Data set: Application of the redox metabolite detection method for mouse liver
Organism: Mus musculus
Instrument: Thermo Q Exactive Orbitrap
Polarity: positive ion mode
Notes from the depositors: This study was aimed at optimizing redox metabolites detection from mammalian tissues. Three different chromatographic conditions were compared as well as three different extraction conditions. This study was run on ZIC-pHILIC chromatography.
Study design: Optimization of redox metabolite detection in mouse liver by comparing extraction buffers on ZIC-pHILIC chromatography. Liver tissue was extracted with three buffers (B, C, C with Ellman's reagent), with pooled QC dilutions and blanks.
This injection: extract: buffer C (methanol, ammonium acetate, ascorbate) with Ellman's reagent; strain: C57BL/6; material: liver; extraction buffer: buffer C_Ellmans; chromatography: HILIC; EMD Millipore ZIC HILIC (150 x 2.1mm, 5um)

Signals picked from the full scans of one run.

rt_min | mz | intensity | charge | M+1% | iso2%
5.11 | 120.066 | 6.5e4 | - | - | -
5.11 | 186.149 | 4.1e4 | - | - | -
5.11 | 183.101 | 3.8e4 | - | - | -
5.11 | 99.055 | 3.2e4 | - | - | -
5.11 | 929.834 | 2.9e4 | - | - | -
5.11 | 169.122 | 2.8e4 | - | - | -
5.11 | 139.075 | 2.8e4 | - | - | -
5.14 | 255.091 | 1.8e5 | - | - | -
5.14 | 130.123 | 7.8e4 | - | - | -
5.14 | 253.117 | 5.5e4 | - | - | -
5.14 | 429.132 | 4.1e4 | - | - | -
5.14 | 654.566 | 3.9e4 | - | - | -
5.14 | 477.398 | 3.4e4 | - | - | -
5.14 | 177.091 | 3.0e4 | - | - | -
5.14 | 496.421 | 2.6e4 | - | - | -
5.16 | 205.118 | 4.3e4 | - | - | -
5.16 | 901.802 | 3.7e4 | - | - | -
5.16 | 620.166 | 3.2e4 | - | - | -
5.19 | 319.284 | 3.7e4 | - | - | -
5.19 | 159.157 | 3.5e4 | - | - | -
5.19 | 164.067 | 3.2e4 | - | - | -
5.19 | 360.977 | 3.2e4 | - | - | -
5.19 | 277.237 | 2.9e4 | - | - | -
5.19 | 247.227 | 2.3e4 | - | - | -
5.21 | 201.087 | 2.1e5 | - | - | -
5.21 | 172.141 | 3.5e4 | - | - | -
5.21 | 231.098 | 3.4e4 | - | - | -
5.21 | 246.145 | 3.4e4 | - | - | -
5.21 | 200.092 | 2.9e4 | - | - | -
5.21 | 378.357 | 2.5e4 | - | - | -
5.24 | 284.197 | 2.4e5 | - | - | -
5.24 | 289.273 | 4.5e4 | - | - | -
5.24 | 195.088 | 3.8e4 | - | - | -
5.24 | 208.191 | 3.6e4 | - | - | -
5.24 | 119.035 | 3.2e4 | - | - | -
5.24 | 152.071 | 2.9e4 | - | - | -
5.24 | 191.111 | 2.6e4 | - | - | -
5.24 | 185.092 | 2.4e4 | - | - | -
5.26 | 138.043 | 2.4e5 | - | - | -
5.26 | 143.154 | 7.3e4 | - | - | -
5.26 | 338.342 | 3.0e4 | - | - | -
5.26 | 332.005 | 2.6e4 | - | - | -
5.29 | 137.039 | 4.8e4 | - | - | -
5.29 | 616.478 | 3.3e4 | - | - | -
5.29 | 155.118 | 2.9e4 | - | - | -
5.29 | 362.086 | 2.8e4 | - | - | -
5.29 | 638.571 | 2.5e4 | - | - | -
5.31 | 407.269 | 2.2e5 | - | - | -
5.31 | 175.002 | 5.4e4 | - | - | -
5.31 | 233.174 | 3.7e4 | - | - | -
5.31 | 452.394 | 3.6e4 | - | - | -
5.31 | 200.128 | 3.6e4 | - | - | -
5.31 | 337.144 | 3.6e4 | - | - | -
5.31 | 198.113 | 3.4e4 | - | - | -
5.31 | 240.109 | 2.9e4 | - | - | -
5.31 | 444.308 | 2.6e4 | - | - | -
5.31 | 294.263 | 2.2e4 | - | - | -
5.34 | 431.384 | 7.6e4 | - | - | -
5.34 | 580.322 | 5.2e4 | - | - | -
5.34 | 256.096 | 4.9e4 | - | - | -
5.34 | 214.253 | 4.0e4 | - | - | -
5.34 | 295.066 | 3.9e4 | - | - | -
5.34 | 124.059 | 2.4e4 | - | - | -
5.34 | 141.139 | 2.3e4 | - | - | -
5.36 | 173.092 | 1.1e5 | - | - | -
5.36 | 173.165 | 6.6e4 | - | - | -
5.36 | 112.051 | 4.5e4 | - | - | -
5.36 | 278.269 | 3.0e4 | - | - | -
5.36 | 426.210 | 2.8e4 | - | - | -
5.36 | 196.126 | 2.7e4 | - | - | -
5.36 | 287.221 | 2.6e4 | - | - | -
5.36 | 875.786 | 2.6e4 | - | - | -
5.36 | 369.352 | 2.6e4 | - | - | -
5.39 | 244.111 | 7.4e4 | - | - | -
5.39 | 139.018 | 5.1e4 | - | - | -
5.39 | 169.134 | 3.5e4 | - | - | -
5.39 | 138.055 | 3.3e4 | - | - | -
5.39 | 322.259 | 2.8e4 | - | - | -
5.39 | 170.118 | 2.6e4 | - | - | -
5.39 | 166.107 | 2.5e4 | - | - | -
5.41 | 268.140 | 6.6e4 | - | - | -
5.41 | 178.086 | 4.4e4 | - | - | -
5.41 | 449.294 | 3.8e4 | - | - | -
5.41 | 621.439 | 3.6e4 | - | - | -
5.41 | 226.159 | 3.5e4 | - | - | -
5.44 | 225.196 | 4.5e4 | - | - | -
5.44 | 117.139 | 4.0e4 | - | - | -
5.44 | 404.236 | 2.4e4 | - | - | -
5.44 | 478.389 | 2.3e4 | - | - | -
5.46 | 209.092 | 9.4e4 | - | - | -
5.46 | 111.055 | 5.5e4 | - | - | -
5.46 | 129.066 | 4.5e4 | - | - | -
5.46 | 284.331 | 3.2e4 | - | - | -
5.46 | 118.068 | 2.9e4 | - | - | -
5.46 | 378.357 | 2.9e4 | - | - | -
5.46 | 640.587 | 2.2e4 | - | - | -
5.49 | 657.585 | 2.9e4 | - | - | -
5.49 | 236.113 | 2.6e4 | - | - | -
5.51 | 186.149 | 2.8e4 | - | - | -
5.51 | 247.227 | 2.6e4 | - | - | -
